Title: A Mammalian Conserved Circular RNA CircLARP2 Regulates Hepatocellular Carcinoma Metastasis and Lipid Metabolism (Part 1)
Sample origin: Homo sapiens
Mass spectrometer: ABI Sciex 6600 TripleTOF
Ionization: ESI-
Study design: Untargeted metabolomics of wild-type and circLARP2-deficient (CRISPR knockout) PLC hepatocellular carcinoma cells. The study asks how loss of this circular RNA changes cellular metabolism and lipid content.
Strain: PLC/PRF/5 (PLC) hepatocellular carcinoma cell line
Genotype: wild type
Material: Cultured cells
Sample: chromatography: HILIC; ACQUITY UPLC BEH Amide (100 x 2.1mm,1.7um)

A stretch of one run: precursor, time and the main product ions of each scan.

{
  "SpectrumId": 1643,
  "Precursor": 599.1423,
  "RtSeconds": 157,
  "peakList": [[192.0435, 50], [204.0732, 100], [398.0788, 100], [467.1094, 50]]
}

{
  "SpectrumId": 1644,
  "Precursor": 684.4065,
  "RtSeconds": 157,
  "peakList": [[171.0980, 32], [255.2194, 16], [328.0328, 16], [610.3682, 16], [634.3900, 100], [634.4360, 48], [635.4026, 16], [684.4053, 16]]
}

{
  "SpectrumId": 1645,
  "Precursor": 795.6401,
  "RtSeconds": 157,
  "peakList": [[61.9832, 8], [92.9236, 8], [192.0513, 8], [282.2346, 8], [634.3865, 16], [634.4148, 24], [721.5154, 16], [721.5494, 24], [721.5721, 16], [744.5270, 8], [745.5396, 24], [745.5588, 64], [745.5895, 8], [746.5067, 8], [746.5605, 8], [795.6320, 100]]
}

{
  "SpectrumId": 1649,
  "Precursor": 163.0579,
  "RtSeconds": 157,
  "peakList": [[42.0026, 50], [61.9865, 100], [91.0584, 50], [116.9281, 50], [125.9005, 50]]
}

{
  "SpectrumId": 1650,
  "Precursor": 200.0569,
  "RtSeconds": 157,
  "peakList": [[117.9224, 100]]
}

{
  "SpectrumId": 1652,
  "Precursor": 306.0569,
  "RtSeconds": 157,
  "peakList": [[61.9876, 100], [110.0255, 2]]
}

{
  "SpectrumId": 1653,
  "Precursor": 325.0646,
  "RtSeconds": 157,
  "peakList": [[42.0008, 50], [59.0139, 75], [61.9887, 100], [110.0299, 100], [111.0197, 75], [152.0367, 25], [200.0625, 75], [236.0677, 50]]
}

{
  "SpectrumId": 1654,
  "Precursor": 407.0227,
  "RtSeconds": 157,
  "peakList": [[59.0118, 50], [74.0076, 50], [91.0517, 50], [91.0597, 50], [110.0181, 100], [110.0255, 50], [111.0226, 100], [119.9482, 50], [152.9928, 50], [190.9489, 50], [192.0436, 50], [215.0010, 100]]
}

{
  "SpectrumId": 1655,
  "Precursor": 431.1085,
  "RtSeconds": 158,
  "peakList": [[41.9980, 50], [59.0128, 50], [74.0064, 100], [152.9945, 50], [153.0171, 50], [192.0533, 100], [387.1263, 50]]
}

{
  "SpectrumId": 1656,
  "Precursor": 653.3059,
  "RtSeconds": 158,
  "peakList": [[369.1269, 100]]
}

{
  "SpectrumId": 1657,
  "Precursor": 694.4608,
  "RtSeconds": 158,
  "peakList": [[171.0962, 21], [185.1204, 14], [223.0148, 7], [255.2217, 7], [285.1149, 7], [452.2756, 7], [578.9128, 7], [620.4072, 72], [620.4317, 100], [621.3981, 14], [621.4226, 7], [634.3796, 21], [634.3973, 7], [634.4221, 14], [634.4469, 14], [634.4646, 7], [635.3958, 7], [653.2899, 14], [653.3115, 7]]
}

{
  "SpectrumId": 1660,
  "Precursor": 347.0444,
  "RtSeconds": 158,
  "peakList": [[59.0128, 100], [61.9876, 100], [110.0240, 100], [133.0029, 100], [146.9651, 100], [147.0298, 100], [174.0126, 100], [214.9989, 100]]
}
